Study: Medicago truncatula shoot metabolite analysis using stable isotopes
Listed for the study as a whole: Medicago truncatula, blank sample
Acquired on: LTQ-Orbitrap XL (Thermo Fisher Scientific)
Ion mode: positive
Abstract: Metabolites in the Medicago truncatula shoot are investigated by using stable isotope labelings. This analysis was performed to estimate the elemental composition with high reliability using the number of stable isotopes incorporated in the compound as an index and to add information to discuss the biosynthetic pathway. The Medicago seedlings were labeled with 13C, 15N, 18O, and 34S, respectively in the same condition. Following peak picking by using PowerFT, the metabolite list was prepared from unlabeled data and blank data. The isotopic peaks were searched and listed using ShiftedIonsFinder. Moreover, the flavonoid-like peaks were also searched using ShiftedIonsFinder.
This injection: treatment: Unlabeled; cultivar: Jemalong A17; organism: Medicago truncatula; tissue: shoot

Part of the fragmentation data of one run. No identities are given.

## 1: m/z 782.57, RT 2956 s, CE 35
502.54 6
503.53 5
520.41 7
598.63 11
599.62 4
719.35 4
722.39 100
723.47 32

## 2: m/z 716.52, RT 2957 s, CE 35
575.05 8
575.66 90
635.59 5
652.89 14
653.52 100

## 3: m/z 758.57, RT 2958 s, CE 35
599.50 100
600.51 43
601.57 10
711.24 8

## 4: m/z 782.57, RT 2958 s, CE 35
502.39 13
520.52 13
597.77 4
598.73 13
599.58 7
722.39 100
723.39 39

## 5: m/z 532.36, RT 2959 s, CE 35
375.30 7
431.35 56
487.22 100

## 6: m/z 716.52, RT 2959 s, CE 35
575.54 73
635.58 7
652.87 9
653.53 100

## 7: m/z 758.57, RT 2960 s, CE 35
599.50 100
600.53 45
601.52 11

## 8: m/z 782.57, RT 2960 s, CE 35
502.51 8
520.49 5
598.56 9
599.54 5
722.40 100
723.51 28

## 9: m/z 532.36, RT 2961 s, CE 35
375.35 8
431.20 59
487.18 100

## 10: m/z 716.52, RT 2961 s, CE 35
575.57 74
635.56 5
652.77 9
653.48 100

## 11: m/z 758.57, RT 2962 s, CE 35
599.49 100
600.51 38
601.53 9
711.27 5

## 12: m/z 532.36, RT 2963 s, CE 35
375.31 8
431.27 58
487.21 100

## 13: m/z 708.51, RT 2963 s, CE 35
607.40 14
663.33 100

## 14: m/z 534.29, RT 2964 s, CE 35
293.14 6
369.15 12
383.17 8
431.23 29
432.20 9
487.28 62
488.47 36
489.23 100
490.26 25

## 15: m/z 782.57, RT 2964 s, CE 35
502.54 7
520.46 6
598.57 12
599.61 7
721.29 8
722.41 100
723.41 34

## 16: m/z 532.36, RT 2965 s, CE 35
375.27 8
431.21 60
487.24 100

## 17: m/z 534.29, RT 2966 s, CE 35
293.12 7
369.13 13
383.36 6
431.22 16
432.17 6
487.25 35
488.43 20
489.25 100
490.28 25

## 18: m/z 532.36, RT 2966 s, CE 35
375.27 8
431.19 54
487.26 100

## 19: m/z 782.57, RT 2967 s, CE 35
502.41 7
520.55 8
597.74 5
598.58 12
599.45 7
722.42 100
723.50 34

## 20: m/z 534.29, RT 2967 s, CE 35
369.30 6
370.22 9
384.21 5
489.43 32
490.24 100

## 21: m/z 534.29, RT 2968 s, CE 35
293.18 5
369.14 12
383.20 7
431.17 14
432.26 4
487.21 35
488.47 20
489.24 100
490.28 24

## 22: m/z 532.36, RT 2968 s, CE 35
375.33 8
431.18 55
487.21 100

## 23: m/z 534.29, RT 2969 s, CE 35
369.33 6
370.26 8
384.21 5
489.31 21
490.19 100

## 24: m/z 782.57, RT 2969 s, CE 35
502.38 9
520.36 8
598.64 18
599.65 5
721.65 18
722.47 100
723.64 28
763.44 6

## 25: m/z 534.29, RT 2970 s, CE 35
293.25 7
369.11 14
383.18 8
431.21 19
432.25 7
487.19 46
488.43 27
489.23 100
490.21 23

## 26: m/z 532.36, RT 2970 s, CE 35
375.35 8
431.21 57
487.20 100

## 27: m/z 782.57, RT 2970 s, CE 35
501.86 5
502.53 8
520.53 8
598.51 12
599.50 8
721.51 11
722.46 100
723.43 41
764.51 4

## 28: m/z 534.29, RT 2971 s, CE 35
293.16 4
369.17 5
370.23 10
384.26 5
489.57 32
490.24 100

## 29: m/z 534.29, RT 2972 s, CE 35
293.14 6
369.14 12
375.25 5
383.17 7
431.21 41
432.23 12
487.24 95
488.41 46
489.20 100
490.25 20

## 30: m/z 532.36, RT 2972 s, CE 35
375.36 7
431.24 51
487.22 100

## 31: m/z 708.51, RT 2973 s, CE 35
607.38 14
663.37 100

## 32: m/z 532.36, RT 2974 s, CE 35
375.23 7
431.18 54
432.27 15
487.21 100
488.28 24

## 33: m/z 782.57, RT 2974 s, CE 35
502.57 11
520.47 11
598.45 17
599.47 8
722.43 100
723.54 29

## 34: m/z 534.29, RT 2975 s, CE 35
293.19 5
369.16 10
383.18 5
431.44 13
432.32 37
433.18 8
487.42 10
488.31 95
489.23 100

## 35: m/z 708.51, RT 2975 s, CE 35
607.33 14
663.39 100

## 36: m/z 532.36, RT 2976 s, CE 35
375.23 6
431.20 53
432.23 13
487.20 100
488.16 22

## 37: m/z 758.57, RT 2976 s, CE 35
599.63 17
600.57 100
601.61 21

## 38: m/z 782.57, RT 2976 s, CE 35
502.57 8
520.59 6
598.59 13
721.62 21
722.46 100
723.49 23
782.78 5

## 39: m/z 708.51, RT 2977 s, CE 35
607.35 14
663.34 100

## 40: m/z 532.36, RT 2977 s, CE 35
376.29 5
431.34 19
432.22 52
487.51 24
488.22 100

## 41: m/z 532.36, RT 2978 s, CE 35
375.25 8
431.22 56
432.23 13
487.22 100
488.23 25

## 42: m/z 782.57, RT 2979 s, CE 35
502.60 5
520.55 4
597.59 5
598.52 12
599.65 5
721.59 13
722.46 100
723.48 24
764.79 6

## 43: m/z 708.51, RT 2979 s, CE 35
607.32 14
663.35 100

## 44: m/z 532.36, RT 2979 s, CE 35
376.27 4
431.34 16
432.22 36
488.10 100

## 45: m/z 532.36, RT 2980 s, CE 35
375.22 6
431.22 56
432.24 15
487.26 100
488.27 27

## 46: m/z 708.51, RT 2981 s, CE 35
607.35 13
663.34 100

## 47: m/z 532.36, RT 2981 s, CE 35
376.28 8
431.24 19
432.22 54
487.38 20
488.23 100

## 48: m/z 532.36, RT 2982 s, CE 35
375.27 9
431.17 60
432.19 14
486.66 8
487.28 100
488.30 25

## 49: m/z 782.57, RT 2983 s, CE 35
502.60 8
598.57 19
599.53 8
721.26 10
722.44 100
723.40 25

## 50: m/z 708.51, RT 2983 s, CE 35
607.34 15
663.34 100

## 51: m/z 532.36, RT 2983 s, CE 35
375.38 4
376.33 5
431.40 20
432.28 51
487.36 18
488.29 100
